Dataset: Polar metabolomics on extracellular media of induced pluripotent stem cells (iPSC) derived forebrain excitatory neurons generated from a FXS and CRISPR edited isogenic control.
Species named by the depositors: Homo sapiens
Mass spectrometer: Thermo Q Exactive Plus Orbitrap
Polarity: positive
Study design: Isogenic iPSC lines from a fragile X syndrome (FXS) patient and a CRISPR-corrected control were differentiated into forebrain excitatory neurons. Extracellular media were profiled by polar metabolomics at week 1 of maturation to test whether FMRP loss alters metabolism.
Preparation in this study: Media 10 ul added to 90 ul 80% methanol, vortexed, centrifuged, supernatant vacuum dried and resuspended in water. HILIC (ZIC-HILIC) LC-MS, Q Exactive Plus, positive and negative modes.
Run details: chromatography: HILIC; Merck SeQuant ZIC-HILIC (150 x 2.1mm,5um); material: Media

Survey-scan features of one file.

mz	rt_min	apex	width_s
97.076	0.10	1.2e6	16
144.982	0.12	1.0e6	6
90.092	0.17	1.3e6	9
136.062	0.20	1.5e6	13
107.061	0.34	6.5e5	29
90.092	0.37	1.4e6	7
136.062	0.70	1.5e6	35
97.076	0.70	1.3e6	35
107.061	0.73	7.5e5	23
90.092	0.95	1.3e6	41
74.097	0.97	4.2e6	12
107.061	1.00	5.6e5	12
130.159	1.04	1.2e7	39
97.076	1.04	1.4e6	17
131.162	1.04	1.1e6	38
130.123	1.12	7.6e5	57
107.061	1.17	5.9e5	51
73.077	1.24	1.9e6	119
97.076	1.24	1.5e6	17
136.062	1.24	1.4e6	23
112.087	1.24	1.4e6	96
124.087	1.24	6.3e5	106
98.072	1.26	1.7e6	122
90.092	1.26	1.4e6	20
127.087	1.26	6.4e5	79
113.071	1.26	5.6e5	109
88.076	1.29	2.7e6	23
97.076	1.55	1.4e6	16
90.092	1.55	1.3e6	17
110.072	1.55	9.0e5	122
95.061	1.55	7.4e5	41
130.123	1.55	6.5e5	31
136.062	1.58	1.2e6	22
88.076	1.67	2.6e6	31
127.087	1.67	5.9e5	41
112.087	1.70	1.1e6	25
237.196	1.70	1.0e6	45
74.097	1.77	4.6e6	13
97.076	1.80	1.2e6	19
90.092	1.87	1.2e6	16
74.097	1.89	4.6e6	16
130.123	1.97	6.8e5	10
393.286	1.99	4.9e6	9
376.259	1.99	3.4e6	9
449.348	1.99	1.6e6	7
421.317	1.99	7.1e5	7
387.180	2.01	1.3e6	7
505.411	2.01	8.8e5	7
492.125	2.06	2.5e6	26
117.535	2.06	1.3e6	6
98.985	2.08	4.8e6	13
473.151	2.08	2.4e6	14
470.098	2.08	1.6e6	14
470.198	2.08	7.9e5	11
71.048	2.08	7.7e5	6
104.475	2.08	5.8e5	6
939.279	2.11	3.9e7	11
97.029	2.11	2.8e6	7
104.364	2.11	1.8e6	10
140.011	2.11	1.8e6	13
119.035	2.11	1.3e6	11
137.059	2.11	8.3e5	13
470.143	2.13	5.7e8	14
206.104	2.13	1.1e8	16
136.062	2.13	4.2e7	13
265.047	2.13	2.9e7	14
176.995	2.13	2.8e6	11
207.101	2.13	2.0e6	16
240.180	2.18	1.2e6	10
470.089	2.18	7.2e5	13
71.048	2.18	6.9e5	16
470.238	2.18	6.9e5	10
470.058	2.18	6.7e5	11
206.114	2.18	5.8e5	11
961.261	2.20	1.0e6	24
290.269	2.27	2.4e6	11
130.159	2.27	9.2e5	8
226.180	2.34	1.5e6	7
244.190	2.37	5.8e5	7
309.148	2.39	9.8e6	9
240.123	2.39	1.1e6	11
343.295	2.39	6.5e5	9
708.242	2.42	1.0e6	6
266.161	2.44	1.5e6	9
611.189	2.44	7.6e5	9
228.085	2.44	7.4e5	32
98.072	2.46	9.1e5	7
104.071	2.49	6.2e5	13
220.097	2.51	1.7e6	7
239.139	2.51	9.9e5	13
239.149	2.51	7.6e5	9
282.114	2.53	1.2e7	10
130.159	2.53	1.2e6	10
563.221	2.53	1.0e6	10
112.087	2.53	8.3e5	14
283.111	2.53	8.3e5	11
97.076	2.53	7.8e5	16
115.095	2.56	8.3e5	6
104.071	2.56	7.4e5	32
195.123	2.58	6.8e5	17
74.097	2.61	4.4e6	26
90.092	2.61	1.0e6	53
110.072	2.61	6.7e5	23
114.092	2.63	1.6e7	13
400.101	2.65	4.6e7	46
131.118	2.68	7.8e5	36
88.076	2.70	2.6e6	29
98.072	2.73	1.4e6	16
112.087	2.73	1.1e6	11
267.145	2.73	1.0e6	23
74.097	2.75	4.7e6	17
130.159	2.75	1.3e6	17
422.083	2.75	1.3e6	47
194.085	2.75	8.7e5	49
130.123	2.75	5.9e5	143
95.061	2.80	7.9e5	94
98.072	2.82	1.3e6	25
186.112	2.85	7.1e5	39
112.087	2.92	9.9e5	14
224.114	3.04	5.7e6	17
154.072	3.04	7.6e5	19
97.076	3.16	1.1e6	16
112.087	3.16	1.1e6	12
168.069	3.18	2.0e6	33
111.092	3.18	5.9e5	10
98.072	3.21	1.2e6	7
131.118	3.21	7.8e5	35
130.159	3.23	1.2e6	16
97.076	3.23	1.0e6	11
355.063	3.25	2.1e6	16
123.055	3.28	6.5e7	14
112.087	3.30	9.1e5	7
172.097	3.40	7.2e5	26
341.128	3.42	7.3e6	42
167.093	3.42	6.3e6	17
98.072	3.42	1.2e6	10
470.143	3.47	2.8e7	6
88.076	3.47	3.1e6	65
130.159	3.47	1.4e6	16
178.123	3.59	2.8e7	68
97.076	3.59	1.1e6	17
197.103	3.59	5.9e5	17
98.072	3.62	1.4e6	20
110.072	3.62	7.0e5	23
130.159	3.64	1.2e6	27
119.090	3.64	5.9e5	13
91.055	3.69	6.2e5	69
97.076	3.71	1.1e6	7
121.040	3.76	9.8e6	19
112.087	3.76	1.0e6	10
139.050	3.78	5.3e6	19
83.061	3.78	6.6e5	48
124.076	3.81	7.4e5	9
170.081	3.83	1.1e8	16
152.071	3.83	1.8e7	16
134.060	3.83	3.4e6	14
73.077	3.88	2.0e6	95
112.087	3.88	1.1e6	12
170.075	3.88	6.4e5	9
74.097	3.90	5.6e6	23
157.170	3.90	5.7e5	38
95.061	3.93	7.2e5	9
124.076	3.93	6.8e5	10
90.092	3.95	1.1e6	49
226.118	3.95	8.1e5	27
119.090	3.95	7.3e5	46
150.055	3.95	6.9e5	27
112.087	4.05	1.0e6	16
150.113	4.07	1.3e6	22
128.954	4.14	5.8e5	72
130.159	4.22	1.1e6	22
222.116	4.39	2.7e6	20
112.087	4.39	1.2e6	12
402.126	4.44	1.5e6	30
74.097	4.48	6.0e6	36
73.077	4.48	1.7e6	49
98.072	4.48	1.6e6	62
97.076	4.48	1.3e6	20
90.092	4.48	1.2e6	35
130.159	4.48	1.2e6	13
110.072	4.48	8.8e5	62
83.061	4.48	6.6e5	54
124.087	4.48	6.0e5	130
104.107	4.48	5.8e5	66
132.066	4.51	6.0e5	16
200.092	4.53	8.3e6	20
116.071	4.53	1.1e6	49
220.118	4.58	9.5e6	23
202.107	4.63	8.0e5	26
144.066	4.65	1.4e6	38
112.087	4.65	9.0e5	6
74.097	4.68	5.5e6	16
118.086	4.70	1.4e7	151
130.159	4.70	1.0e6	20
97.076	4.72	1.1e6	14
112.087	4.72	1.0e6	10
114.066	4.72	1.0e6	14
242.100	4.72	1.0e6	22
131.118	4.72	8.5e5	78
144.066	4.75	1.5e6	7
115.087	4.75	7.7e5	12
245.095	4.77	1.2e6	19
168.069	4.84	1.8e6	65
194.084	4.84	1.3e6	10
149.060	4.87	5.4e6	7
131.049	4.87	4.0e6	7
104.058	4.89	2.6e6	7
91.055	4.89	2.3e6	9
103.055	4.92	3.5e7	9
172.106	4.92	2.0e6	17
140.068	4.92	8.3e5	26
156.042	4.92	8.2e5	43
121.065	4.92	8.2e5	17
409.066	4.94	8.4e5	14
148.076	4.94	7.5e5	16
166.086	4.96	5.5e8	16
120.081	4.96	5.3e8	16
118.065	4.96	1.5e7	17
328.139	4.96	1.5e7	20
144.081	4.96	8.9e6	18
149.060	4.96	7.9e6	6
131.049	4.96	6.3e6	11
190.086	4.96	5.1e6	16
126.101	4.96	1.8e6	16
387.084	4.96	1.0e6	11
93.070	4.96	8.2e5	16
350.121	4.99	1.2e7	20
107.049	4.99	4.4e6	14
121.078	4.99	2.0e6	11
210.050	4.99	1.9e6	21
207.113	4.99	1.2e6	18
102.047	4.99	8.4e5	14
310.128	4.99	7.9e5	33
167.083	5.01	2.2e6	17
166.077	5.01	1.5e6	20
119.073	5.01	8.5e5	16
268.133	5.01	8.4e5	24
120.038	5.01	6.6e5	17
77.039	5.01	6.1e5	16
166.017	5.01	5.8e5	17
121.078	5.03	1.7e6	9
150.063	5.03	7.7e5	17
105.070	5.03	7.4e5	27
191.089	5.03	6.3e5	16
470.143	5.10	1.3e6	6
276.144	5.15	1.4e6	23
144.066	5.18	1.8e6	6
214.091	5.18	9.3e5	54
86.097	5.18	8.8e5	14
316.136	5.20	7.5e6	20
234.077	5.20	5.0e6	46
132.102	5.20	2.9e6	6
88.076	5.20	2.8e6	14
250.051	5.20	1.8e6	46
98.072	5.20	9.3e5	14
330.060	5.20	6.9e5	16
294.155	5.27	1.4e7	22
104.071	5.30	1.0e6	32
112.087	5.32	8.3e5	30
74.097	5.34	5.0e6	27
171.113	5.34	3.8e6	101
136.062	5.34	3.5e6	23
144.066	5.34	2.1e6	24
98.072	5.34	1.2e6	14
73.077	5.34	1.1e6	14
90.092	5.34	1.1e6	27
276.196	5.34	1.1e6	30
174.076	5.34	6.8e5	16
214.144	5.34	6.6e5	17
72.081	5.34	5.8e5	36
86.097	5.37	2.4e7	12
118.087	5.37	1.5e7	47
168.069	5.37	1.8e6	29
194.118	5.37	1.1e6	190
97.076	5.37	8.2e5	32
212.095	5.39	1.8e7	57
139.119	5.39	1.1e6	7
224.128	5.42	1.6e6	151
139.119	5.46	1.3e6	9
190.107	5.46	6.8e5	24
132.106	5.46	6.7e5	10
95.061	5.49	1.7e6	13
235.075	5.49	5.8e5	19
124.087	5.51	9.9e6	10
168.077	5.51	5.2e6	14
738.288	5.51	6.9e5	16
533.124	5.56	1.3e6	7
404.185	5.56	6.1e5	4
450.194	5.58	1.1e6	13
284.163	5.58	9.8e5	16
86.097	5.61	6.4e7	19
277.062	5.65	7.9e6	6
239.072	5.65	1.2e6	8
152.037	5.65	7.5e5	20
477.204	5.68	1.4e8	18
87.100	5.68	6.7e6	7
239.138	5.68	1.6e6	8
715.303	5.70	5.7e6	17
99.091	5.70	1.0e6	16
953.402	5.70	8.9e5	20
239.106	5.72	1.2e9	20
86.097	5.75	2.0e8	8
132.096	5.75	1.0e6	17
242.113	5.75	8.2e5	17
370.200	5.77	2.2e7	17
239.116	5.77	5.0e6	24
80.050	5.77	1.2e6	17
239.226	5.77	1.1e6	14
132.102	5.79	3.6e8	20
133.105	5.79	2.2e7	20
86.097	5.82	2.5e8	6
239.066	5.82	1.7e6	14
239.075	5.82	9.4e5	21
87.094	5.82	8.3e5	11
99.091	5.82	8.2e5	6
239.147	5.82	8.0e5	10
79.042	5.84	7.5e5	18
132.116	5.84	6.7e5	11
86.097	5.86	2.1e8	6
132.097	5.86	2.1e6	16
173.128	5.86	1.0e6	20
104.053	5.89	4.2e6	7
120.081	5.91	2.4e6	40
737.285	5.94	2.4e6	13
388.156	5.94	1.3e6	14
297.159	5.94	6.9e5	13
975.384	5.94	6.6e5	11
150.058	5.96	3.6e7	14
133.032	5.98	1.5e7	14
443.195	5.98	8.9e6	11
104.053	5.98	4.6e6	9
156.072	5.98	1.4e6	13
86.097	6.01	9.8e7	7
188.071	6.01	9.7e7	14
205.097	6.01	5.7e7	14
499.187	6.01	5.2e6	14
146.060	6.01	4.8e6	14
159.092	6.01	2.7e6	14
144.081	6.01	1.9e6	17
132.081	6.01	1.9e6	14
102.055	6.01	8.3e5	14
87.027	6.01	6.0e5	14
130.159	6.03	4.4e6	13
118.065	6.03	1.9e6	16
170.060	6.03	8.0e5	16
261.088	6.05	1.4e7	17
277.062	6.05	2.8e6	19
188.080	6.05	6.1e5	9
283.070	6.08	7.1e5	22
104.053	6.10	2.2e6	9
367.150	6.10	1.9e6	16
540.220	6.10	1.3e6	11
389.132	6.10	6.2e5	13
104.071	6.13	1.0e6	14
280.139	6.17	2.0e7	14
139.050	6.17	1.0e7	14
88.076	6.17	2.8e6	29
302.121	6.20	8.1e6	13
131.118	6.20	4.4e6	32
171.113	6.20	3.2e6	54
144.066	6.20	2.1e6	26
262.128	6.20	1.4e6	27
127.087	6.20	1.0e6	40
160.097	6.20	7.5e5	16
73.077	6.20	6.4e5	16
513.209	6.20	5.6e5	13
234.077	6.22	4.3e6	47
147.113	6.22	1.3e6	34
276.196	6.22	9.2e5	34
95.061	6.22	8.0e5	27
98.072	6.22	6.8e5	27
226.107	6.22	5.8e5	17
113.108	6.29	1.0e6	17
74.097	6.32	4.5e6	33
250.051	6.32	1.3e6	46
115.087	6.32	6.6e5	17
125.071	6.32	6.2e5	33
169.076	6.32	6.2e5	25
107.061	6.32	6.1e5	22
72.081	6.37	4.4e6	6
212.095	6.41	2.1e7	47
113.108	6.41	1.1e6	13
112.087	6.41	6.1e5	33
72.081	6.44	3.6e7	6
95.061	6.46	7.0e5	17
168.069	6.49	1.5e6	25
194.085	6.49	1.3e6	26
129.102	6.51	6.4e5	42
72.081	6.53	1.2e8	4
159.113	6.56	1.0e6	17
118.092	6.56	6.1e5	16
162.050	6.58	6.1e5	17
314.138	6.58	5.7e5	14
72.081	6.60	1.7e8	10
119.090	6.60	1.7e7	11
300.105	6.60	4.1e6	16
291.085	6.60	6.9e5	11
118.086	6.63	2.9e8	16
278.123	6.63	1.0e7	14
174.076	6.63	7.0e6	16
